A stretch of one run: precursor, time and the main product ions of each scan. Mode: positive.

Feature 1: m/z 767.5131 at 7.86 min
188.1033,4; 767.5112,100

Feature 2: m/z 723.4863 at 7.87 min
723.3437,3; 723.4849,100

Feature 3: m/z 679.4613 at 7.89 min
133.0869,1; 679.4583,100

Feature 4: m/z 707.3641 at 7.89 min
587.4111,2; 607.4289,3; 705.4215,4; 707.3607,100

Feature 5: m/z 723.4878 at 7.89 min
722.3981,4; 723.3297,6; 723.4840,100

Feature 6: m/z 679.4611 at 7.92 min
677.3603,5; 679.4574,100

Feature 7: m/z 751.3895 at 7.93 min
650.4587,5; 751.3848,100

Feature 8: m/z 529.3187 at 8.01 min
227.1987,89; 529.3129,100

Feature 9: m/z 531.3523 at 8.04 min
529.3215,3; 529.3685,3; 529.8227,4; 531.3494,100

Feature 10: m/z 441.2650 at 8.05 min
227.2015,61; 228.2032,47; 439.2484,34; 441.2656,100

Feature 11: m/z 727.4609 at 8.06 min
727.4603,100

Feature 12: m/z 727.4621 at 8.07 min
727.4615,100

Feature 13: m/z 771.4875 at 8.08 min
685.3629,2; 771.4850,100

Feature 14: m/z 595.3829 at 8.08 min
127.0394,2; 595.3809,100

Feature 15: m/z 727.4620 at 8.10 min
171.0619,1; 727.4601,100

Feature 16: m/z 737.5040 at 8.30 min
737.3935,1; 737.5002,100

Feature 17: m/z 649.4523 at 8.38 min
649.3248,1; 649.4505,100

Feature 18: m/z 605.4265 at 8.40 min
605.4238,100

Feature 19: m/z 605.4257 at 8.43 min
261.2184,2; 605.4225,100

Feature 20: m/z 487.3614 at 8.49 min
429.3185,2; 487.3586,100

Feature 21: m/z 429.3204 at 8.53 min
142.9385,2; 324.3273,8; 325.3294,4; 427.2096,13; 429.3203,100

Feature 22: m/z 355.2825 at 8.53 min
296.3365,5; 324.3272,8; 353.2717,6; 353.3510,12; 355.2823,100

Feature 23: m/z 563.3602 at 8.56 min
144.0757,5; 166.0882,3; 282.2880,4; 289.1646,4; 333.1808,4; 427.2098,8; 560.8575,5; 561.3973,28; 563.3584,100

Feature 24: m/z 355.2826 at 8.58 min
324.3264,5; 353.3509,13; 355.2818,100

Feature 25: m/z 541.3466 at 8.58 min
144.0749,3; 177.1120,7; 333.1928,6; 340.3247,8; 377.2133,4; 538.8397,6; 539.3392,4; 541.3456,100

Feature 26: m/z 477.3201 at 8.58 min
160.9720,5; 184.0716,4; 337.1624,5; 474.3487,6; 475.3062,15; 475.8098,7; 477.3198,100

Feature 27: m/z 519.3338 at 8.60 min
133.0876,2; 144.0782,3; 221.1415,3; 289.1580,4; 333.1888,3; 375.2168,2; 377.2127,3; 507.2793,3; 516.3242,5; 517.3708,20;
519.3322,100

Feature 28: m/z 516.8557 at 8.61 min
133.0884,50; 177.1111,100; 289.1615,44; 333.1876,49

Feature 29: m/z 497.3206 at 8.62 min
133.0854,4; 144.0732,5; 177.1126,4; 289.1675,5; 333.1904,6; 377.2111,4; 494.3080,5; 494.8113,7; 495.3212,3; 497.3193,100

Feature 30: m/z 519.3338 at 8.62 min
133.0929,8; 177.1164,12; 282.2801,13; 377.2146,9; 516.3256,8; 517.3697,30; 519.3318,100

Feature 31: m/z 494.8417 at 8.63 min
133.0856,42; 144.0790,84; 166.0898,37; 177.1089,100; 333.1899,59; 375.1978,38; 377.2165,50; 481.2572,37

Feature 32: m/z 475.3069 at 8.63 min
144.0729,6; 166.0900,7; 221.1364,7; 282.2761,10; 377.2109,6; 472.2981,5; 472.8001,9; 473.3473,27; 475.3074,100

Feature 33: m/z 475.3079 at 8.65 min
133.0826,6; 177.1124,3; 277.0991,3; 282.2740,4; 333.1901,4; 337.1659,4; 413.2910,4; 472.2403,7; 472.3024,8; 472.7978,6;
473.2300,4; 473.3420,16; 475.3063,100

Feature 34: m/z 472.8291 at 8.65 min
133.0874,11; 142.9366,32; 177.1104,8; 251.0805,6; 303.1408,8; 333.1893,10; 471.2350,100

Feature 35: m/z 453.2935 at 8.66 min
133.0862,6; 144.0729,6; 369.2954,9; 370.3000,14; 450.2816,7; 450.7735,9; 453.2942,100

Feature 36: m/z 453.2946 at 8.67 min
184.0423,4; 233.0736,5; 370.2999,5; 371.3015,6; 450.2875,7; 453.2928,100

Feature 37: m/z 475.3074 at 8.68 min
311.2971,12; 312.2943,9; 377.2192,9; 472.2398,14; 472.2990,8; 473.2349,16; 473.3449,30; 475.3067,100

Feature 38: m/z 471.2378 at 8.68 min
142.9385,22; 391.2830,5; 471.2381,100

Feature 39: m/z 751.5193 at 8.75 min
751.5164,100

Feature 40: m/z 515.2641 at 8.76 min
142.9373,11; 395.3102,7; 411.1775,4; 435.3109,4; 447.2021,3; 515.2620,100

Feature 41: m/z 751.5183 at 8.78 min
751.5139,100

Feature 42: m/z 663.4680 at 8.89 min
661.4035,5; 663.4634,100

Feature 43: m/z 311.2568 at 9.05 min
311.2536,100

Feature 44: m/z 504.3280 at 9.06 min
133.0846,6; 177.1130,6; 481.2599,6; 501.3256,4; 502.3768,7; 504.3276,100

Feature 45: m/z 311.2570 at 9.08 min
311.2531,100

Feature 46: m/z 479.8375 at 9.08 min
133.0833,72; 144.0765,52; 166.0894,51; 177.1090,100; 377.2159,67

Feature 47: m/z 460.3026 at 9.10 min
133.0879,9; 166.0842,10; 299.0667,9; 457.7960,9; 458.2947,10; 460.2988,100

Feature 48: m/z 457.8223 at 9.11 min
166.0919,67; 177.1092,100

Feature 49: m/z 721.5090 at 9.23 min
721.5061,100

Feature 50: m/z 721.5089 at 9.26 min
720.4381,3; 721.5040,100

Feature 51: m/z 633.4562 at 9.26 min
633.4548,100; 633.5781,4

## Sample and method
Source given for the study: Homo sapiens
Instrument: maXis
Material: child mattress dust
Health: no asthma
Dataset: Mattress Dust
